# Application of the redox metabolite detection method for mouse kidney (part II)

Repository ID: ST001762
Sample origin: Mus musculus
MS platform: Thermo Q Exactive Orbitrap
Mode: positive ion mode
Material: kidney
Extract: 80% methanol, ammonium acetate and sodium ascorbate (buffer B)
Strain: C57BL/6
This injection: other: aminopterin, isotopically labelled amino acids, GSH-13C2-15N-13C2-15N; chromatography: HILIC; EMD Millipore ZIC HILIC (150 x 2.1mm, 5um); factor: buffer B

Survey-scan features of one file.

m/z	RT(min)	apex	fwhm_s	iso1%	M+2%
352.054	9.53	4.8e5	12	-	-
372.151	9.53	4.2e5	15	-	-
233.059	9.53	3.8e5	13	-	-
204.134	9.53	3.4e5	15	-	-
595.159	9.53	2.9e5	10	-	-
382.077	9.53	2.6e5	13	-	-
284.196	9.53	2.0e5	23	-	-
77.022	9.53	2.0e5	16	-	-
130.086	9.53	1.9e5	22	-	-
317.170	9.53	1.8e5	12	-	-
477.070	9.53	1.7e5	12	-	-
305.134	9.53	1.5e5	23	-	-
309.165	9.53	1.3e5	12	-	-
245.059	9.53	1.2e5	9	-	-
382.124	9.53	1.2e5	9	-	-
361.135	9.53	1.2e5	7	-	-
276.119	9.53	1.0e5	12	-	-
337.160	9.53	8.0e4	12	-	-
179.048	9.56	1.0e6	16	-	-
146.165	9.56	9.9e5	31	-	-
275.160	9.56	9.0e5	13	-	-
326.171	9.56	7.5e5	13	-	-
297.144	9.56	4.0e5	12	-	-
659.139	9.56	3.5e5	9	-	-
519.179	9.56	3.4e5	10	-	-
168.044	9.56	3.4e5	16	-	-
102.128	9.56	3.1e5	93	-	-
273.155	9.56	2.7e5	13	-	-
184.181	9.56	2.6e5	25	-	-
162.022	9.56	2.4e5	15	-	-
630.228	9.56	2.2e5	7	-	-
653.123	9.56	1.9e5	12	-	-
339.264	9.56	1.9e5	21	-	-
386.068	9.56	1.9e5	13	-	-
310.056	9.56	1.7e5	15	-	-
617.141	9.56	1.7e5	10	-	-
198.089	9.56	1.7e5	13	-	-
328.187	9.56	1.6e5	18	-	-
335.181	9.56	1.5e5	10	-	-
329.193	9.56	1.5e5	13	-	-
655.154	9.56	1.5e5	7	-	-
234.077	9.56	1.3e5	21	-	-
404.159	9.56	1.3e5	18	-	-
447.347	9.56	1.3e5	19	-	-
373.172	9.56	1.0e5	15	-	-
345.127	9.58	7.8e5	16	16	-
333.165	9.58	3.6e5	10	-	-
228.098	9.58	3.5e5	15	-	-
493.091	9.58	2.8e5	10	-	-
247.165	9.58	2.6e5	12	-	-
347.101	9.58	2.4e5	19	-	-
301.187	9.58	2.4e5	10	-	-
286.176	9.58	2.3e5	15	-	-
458.213	9.58	2.1e5	10	-	-
488.395	9.58	1.9e5	209	-	-
374.203	9.58	1.4e5	12	-	-
320.145	9.58	1.4e5	16	-	-
303.155	9.58	1.2e5	10	-	-
370.197	9.58	1.1e5	9	-	-
403.232	9.58	1.1e5	18	-	-
610.183	9.58	1.0e5	21	-	-
240.604	9.58	1.0e5	9	-	-
194.058	9.61	8.7e5	12	-	-
425.145	9.61	5.9e5	9	-	-
148.108	9.61	4.2e5	16	-	-
261.155	9.61	4.0e5	13	-	-
118.086	9.61	3.7e5	23	-	-
194.085	9.61	3.5e5	194	-	-
290.134	9.61	2.2e5	13	-	-
110.071	9.61	2.1e5	25	-	-
435.128	9.61	1.9e5	13	-	-
734.569	9.61	1.9e5	26	-	-
427.219	9.61	1.8e5	7	-	-
228.111	9.61	1.6e5	13	-	-
138.055	9.61	1.1e5	16	-	-
336.140	9.61	7.5e4	9	-	-
175.071	9.63	8.8e5	13	-	-
266.123	9.63	7.5e5	15	-	-
288.119	9.63	6.6e5	18	-	-
545.130	9.63	6.6e5	10	16	-
301.150	9.63	6.3e5	16	-	-
152.049	9.63	5.6e5	15	-	-
361.101	9.63	4.8e5	12	-	-
314.182	9.63	4.5e5	16	-	-
347.156	9.63	4.5e5	13	-	-
87.044	9.63	4.4e5	16	-	-
86.060	9.63	4.4e5	15	-	-
113.000	9.63	3.9e5	15	-	-
471.104	9.63	3.7e5	13	-	-
289.175	9.63	3.4e5	10	-	-
567.111	9.63	3.1e5	12	-	-
165.088	9.63	2.8e5	23	-	-
285.090	9.63	2.7e5	15	-	-
338.182	9.63	2.5e5	13	-	-
124.087	9.63	2.3e5	119	-	-
226.038	9.63	2.0e5	15	-	-
72.081	9.63	1.9e5	23	-	-
327.155	9.63	1.8e5	7	-	-
285.105	9.63	1.8e5	12	-	-
317.083	9.63	1.7e5	6	-	-
319.161	9.63	1.3e5	10	-	-
302.171	9.63	1.2e5	10	-	-
313.151	9.63	1.1e5	9	-	-
245.006	9.63	9.2e4	18	-	-
363.169	9.65	1.1e6	13	21	-
149.057	9.65	9.2e5	16	-	-
154.074	9.65	7.0e5	15	-	-
192.024	9.65	3.5e5	13	-	-
118.056	9.65	3.3e5	9	-	-
703.574	9.65	3.3e5	35	-	-
245.113	9.65	2.7e5	13	-	-
568.185	9.65	2.7e5	12	-	-
288.105	9.65	1.9e5	12	-	-
310.176	9.65	1.8e5	18	-	-
386.240	9.65	1.7e5	12	-	-
365.156	9.65	1.4e5	9	-	-
126.055	9.65	1.3e5	13	-	-
143.107	9.65	1.1e5	13	-	-
436.342	9.65	1.0e5	21	-	-
463.147	9.65	9.7e4	16	-	-
170.042	9.68	9.1e5	10	-	-
131.034	9.68	2.7e5	16	-	-
408.162	9.68	2.4e5	13	-	-
255.134	9.68	2.2e5	34	-	-
89.107	9.68	2.1e5	28	-	-
118.067	9.68	2.0e5	21	-	-
85.028	9.68	1.6e5	25	-	-
204.018	9.68	1.5e5	10	-	-
544.457	9.68	1.4e5	22	-	-
290.171	9.68	1.2e5	7	-	-
183.149	9.68	1.2e5	21	-	-
172.072	9.68	1.1e5	19	-	-
333.117	9.70	8.3e5	10	-	-
254.019	9.70	7.6e5	10	-	-
331.111	9.70	7.1e5	12	-	-
347.085	9.70	5.6e5	9	-	-
190.107	9.70	4.6e5	35	-	-
475.083	9.70	3.6e5	10	-	-
260.027	9.70	3.4e5	13	-	-
491.157	9.70	3.3e5	10	-	-
470.144	9.70	3.1e5	13	-	-
439.142	9.70	3.0e5	13	-	-
409.154	9.70	1.7e5	18	-	-
144.138	9.70	1.5e5	69	-	-
235.169	9.70	1.1e5	19	-	-
119.058	9.73	9.5e5	19	-	-
329.149	9.73	8.8e5	15	-	-
222.079	9.73	7.2e5	12	-	-
113.107	9.73	6.7e5	38	-	-
101.035	9.73	5.9e5	21	-	-
562.096	9.73	5.3e5	13	-	-
346.197	9.73	4.9e5	15	-	-
311.160	9.73	3.7e5	12	-	-
176.055	9.73	3.5e5	24	-	-
130.061	9.73	3.5e5	18	-	-
690.138	9.73	2.7e5	7	-	-
306.129	9.73	2.5e5	7	-	-
161.128	9.73	2.4e5	15	-	-
426.183	9.73	2.4e5	6	-	-
299.171	9.73	2.3e5	7	-	-
219.195	9.73	2.2e5	25	-	-
217.061	9.73	2.1e5	15	-	-
439.104	9.73	1.8e5	10	-	-
237.196	9.73	1.4e5	21	-	-
546.166	9.73	1.4e5	6	-	-
236.222	9.73	1.4e5	29	-	-
116.107	9.75	6.7e5	32	-	-
668.157	9.75	5.4e5	9	-	-
320.037	9.75	4.3e5	16	-	-
340.028	9.75	4.0e5	19	-	-
250.093	9.75	3.8e5	18	-	-
353.108	9.75	3.0e5	9	-	-
391.284	9.75	2.9e5	240	-	-
242.059	9.75	2.8e5	13	-	-
883.210	9.75	2.8e5	7	-	-
636.167	9.75	2.4e5	9	-	-
629.136	9.75	2.3e5	12	-	-
260.124	9.75	1.7e5	12	-	-
100.076	9.75	1.2e5	16	-	-
262.103	9.78	6.3e5	12	-	-
222.029	9.78	4.8e5	15	-	-
395.161	9.78	4.7e5	13	-	-
423.074	9.78	4.4e5	15	-	-
646.174	9.78	3.7e5	12	-	-
337.018	9.78	1.7e5	7	-	-
70.065	9.78	9.6e4	10	-	-
339.108	9.80	9.8e5	10	-	-
561.082	9.80	8.1e5	13	-	-
184.092	9.80	5.8e5	13	-	-
118.064	9.80	4.6e5	22	-	-
285.119	9.80	4.4e5	18	-	-
407.115	9.80	3.4e5	13	-	-
86.096	9.80	3.4e5	9	-	-
264.054	9.80	3.0e5	16	-	-
249.108	9.80	2.3e5	23	-	-
582.210	9.83	5.5e5	9	-	-
182.165	9.83	5.2e5	118	-	-
156.042	9.83	4.9e5	13	-	-
111.092	9.83	4.9e5	77	-	-
441.176	9.83	4.0e5	12	-	-
104.107	9.83	3.0e5	16	-	-
582.061	9.83	2.9e5	12	-	-
775.134	9.83	2.6e5	15	-	-
71.073	9.83	2.1e5	18	-	-
158.045	9.83	2.0e5	22	-	-
214.082	9.83	2.0e5	10	-	-
188.997	9.83	1.6e5	17	-	-
74.024	9.85	5.3e5	17	-	-
252.108	9.85	4.0e5	18	-	-
743.145	9.85	3.0e5	9	-	-
115.123	9.85	1.9e5	45	-	-
200.164	9.85	1.8e5	25	-	-
80.973	9.85	1.7e5	15	-	-
118.095	9.85	1.7e5	22	-	-
421.335	9.85	1.6e5	67	-	-
248.053	9.85	1.6e5	12	-	-
325.143	9.85	1.3e5	12	-	-
401.139	9.88	1.1e6	19	-	-
412.113	9.88	7.3e5	13	-	-
531.136	9.88	6.6e5	18	-	-
263.049	9.88	4.8e5	15	-	-
410.058	9.88	3.9e5	10	-	-
442.206	9.88	3.2e5	10	-	-
232.986	9.88	3.0e5	10	-	-
260.143	9.88	2.2e5	15	-	-
320.074	9.88	1.9e5	13	-	-
355.074	9.88	1.1e5	17	-	-
164.092	9.88	9.5e4	15	-	-
298.096	9.90	1.1e6	20	13	-
184.085	9.90	1.0e6	18	-	-
271.103	9.90	8.9e5	18	-	-
230.991	9.90	6.2e5	16	-	-
184.101	9.90	5.2e5	10	-	-
417.187	9.90	4.7e5	16	-	-
144.065	9.90	4.4e5	16	-	-
184.044	9.90	4.0e5	12	-	-
187.001	9.90	3.8e5	15	-	-
323.002	9.90	2.0e5	10	-	-
388.076	9.90	1.9e5	7	-	-
329.182	9.90	1.9e5	16	-	-
174.128	9.90	1.8e5	94	-	-
314.095	9.90	1.1e5	14	-	-
292.113	9.92	1.0e6	15	-	-
184.140	9.92	1.0e6	7	-	-
184.005	9.92	7.0e5	21	-	-
499.240	9.92	6.5e5	12	28	-
345.105	9.92	5.1e5	12	-	-
643.092	9.92	3.5e5	11	-	-
192.032	9.92	2.4e5	19	-	-
364.073	9.92	2.2e5	11	-	-
215.114	9.92	1.4e5	10	-	-
141.139	9.92	1.2e5	11	-	-
328.125	9.95	4.8e5	15	-	-
367.017	9.95	3.0e5	10	-	-
416.053	9.95	2.2e5	11	-	-
210.196	9.97	6.6e5	131	-	-
113.107	9.97	6.1e5	72	-	-
190.047	9.97	6.1e5	13	-	-
345.034	9.97	6.0e5	12	-	-
611.103	9.97	5.8e5	12	-	-
356.086	9.97	5.6e5	11	-	-
302.063	9.97	3.2e5	16	-	-
600.050	9.97	2.8e5	9	-	-
250.998	9.97	2.7e5	12	-	-
296.160	9.97	2.4e5	19	-	-
116.071	9.97	1.9e5	22	-	-
321.165	9.97	1.8e5	12	-	-
381.186	9.97	1.7e5	10	-	-
342.140	9.97	1.3e5	15	-	-
199.017	9.97	9.1e4	7	-	-
139.123	10.00	1.0e6	127	-	-
218.150	10.00	6.0e5	17	-	-
622.033	10.00	5.5e5	10	-	-
855.066	10.00	4.8e5	9	-	-
336.140	10.00	3.6e5	13	-	-
468.017	10.00	3.2e5	18	-	-
157.133	10.00	2.5e5	57	-	-
458.081	10.00	2.4e5	11	-	-
284.053	10.00	2.4e5	19	-	-
450.005	10.00	2.1e5	15	-	-
315.129	10.00	2.0e5	9	-	-
506.014	10.00	1.6e5	12	-	-
519.038	10.00	1.6e5	10	-	-
216.985	10.00	1.5e5	8	-	-
491.032	10.00	1.4e5	13	-	-
877.045	10.00	1.4e5	8	-	-
155.010	10.00	1.3e5	13	-	-
353.171	10.00	1.1e5	8	-	-
504.179	10.00	1.1e5	8	-	-
610.184	10.00	1.0e5	7	-	-
336.087	10.00	1.0e5	25	-	-
517.430	10.00	8.5e4	53	-	-
497.116	10.03	5.9e5	12	40	-
310.113	10.03	5.5e5	15	-	-
218.078	10.03	4.0e5	11	-	-
339.070	10.03	3.3e5	14	-	-
97.028	10.03	2.9e5	9	-	-
482.198	10.03	2.7e5	14	-	-
238.092	10.03	2.6e5	16	-	-
497.057	10.03	2.6e5	10	-	-
752.072	10.03	2.3e5	14	-	-
243.109	10.03	2.0e5	10	-	-
508.109	10.03	1.9e5	12	-	-
145.061	10.03	1.7e5	15	-	-
399.235	10.03	1.5e5	15	-	-
238.099	10.03	1.1e5	66	-	-
448.363	10.03	9.8e4	30	-	-
164.055	10.07	5.3e5	14	-	-
302.182	10.07	2.4e5	14	-	-
307.150	10.07	1.7e5	12	-	-
297.034	10.07	1.4e5	14	-	-
272.124	10.07	1.1e5	10	-	-
464.374	10.07	1.1e5	64	-	-
472.000	10.07	1.0e5	14	-	-
249.063	10.11	1.0e6	13	10	-
348.213	10.11	8.8e5	17	19	-
360.150	10.11	7.3e5	23	15	-
347.025	10.11	6.5e5	15	-	-
146.980	10.11	3.4e5	214	-	-
246.156	10.11	3.2e5	32	-	-
97.028	10.11	3.2e5	11	-	-
284.196	10.11	3.1e5	53	-	-
457.169	10.11	3.0e5	17	-	-
345.142	10.11	2.6e5	11	-	-
202.107	10.11	2.5e5	15	-	-
342.070	10.11	2.4e5	13	-	-
422.036	10.11	2.3e5	15	-	-
213.016	10.11	2.3e5	13	-	-
216.098	10.11	2.2e5	17	-	-
625.115	10.11	2.2e5	11	-	-
350.156	10.11	1.9e5	11	-	-
407.269	10.11	1.5e5	69	-	-
649.078	10.11	1.5e5	11	-	-
273.156	10.11	1.5e5	15	-	-
308.127	10.11	1.4e5	11	-	-
320.110	10.11	1.4e5	11	-	-
704.578	10.11	1.4e5	19	-	-
337.079	10.11	1.3e5	16	-	-
260.124	10.11	1.2e5	16	-	-
358.136	10.11	1.2e5	14	-	-
322.066	10.11	1.2e5	13	-	-
954.106	10.11	1.1e5	9	-	-
280.091	10.11	1.1e5	24	-	-
572.067	10.11	1.1e5	13	-	-
293.134	10.11	8.5e4	9	-	-
483.151	10.11	8.2e4	9	-	-
148.080	10.11	7.0e4	11	-	-
372.176	10.11	6.8e4	9	-	-
572.488	10.11	6.5e4	11	-	-
630.071	10.14	7.9e5	17	21	-
281.149	10.14	7.9e5	15	20	-
144.982	10.14	7.4e5	228	-	-
420.163	10.14	4.7e5	33	20	-
138.055	10.14	4.0e5	17	-	-
405.009	10.14	2.6e5	17	-	-
188.055	10.14	2.4e5	13	-	-
388.182	10.14	2.3e5	28	-	-
277.116	10.14	2.3e5	11	-	-
360.061	10.14	1.6e5	15	-	-
142.050	10.14	1.4e5	11	-	-
242.079	10.14	1.4e5	11	-	-
332.137	10.14	1.3e5	9	-	-
322.124	10.14	1.1e5	11	-	-
206.079	10.14	1.0e5	9	-	-
360.362	10.14	1.0e5	48	-	-
347.192	10.14	9.9e4	11	-	-
114.066	10.14	6.9e4	13	-	-
434.335	10.14	6.8e4	11	-	-
298.101	10.18	5.9e5	13	-	-
288.155	10.18	4.3e5	17	-	-
112.050	10.18	3.5e5	13	-	-
342.213	10.18	1.6e5	13	-	-
361.208	10.18	1.5e5	15	-	-
264.039	10.18	1.1e5	13	-	-
646.040	10.18	1.1e5	11	-	-
369.007	10.18	9.5e4	11	-	-
511.097	10.21	4.8e5	15	19	-
615.154	10.21	2.5e5	13	-	-
171.005	10.21	2.5e5	15	-	-
305.145	10.21	2.2e5	13	-	-
652.053	10.21	2.0e5	15	-	-
324.059	10.21	1.9e5	13	-	-
333.202	10.21	1.6e5	11	-	-
227.063	10.21	1.5e5	15	-	-
314.074	10.21	1.4e5	11	-	-
274.176	10.21	1.1e5	13	-	-
248.124	10.21	1.1e5	13	-	-
72.081	10.21	1.0e5	24	-	-
236.222	10.21	1.0e5	37	-	-
188.032	10.21	9.0e4	9	-	-
593.088	10.21	7.9e4	11	-	-
192.987	10.21	7.2e4	11	-	-
172.072	10.21	7.0e4	9	-	-
191.066	10.25	6.9e5	17	-	-
282.118	10.25	4.7e5	13	-	-
428.177	10.25	4.0e5	15	-	-
357.081	10.25	3.0e5	11	-	-
217.191	10.25	2.4e5	22	-	-
330.202	10.25	2.4e5	15	-	-
260.053	10.25	2.1e5	13	-	-
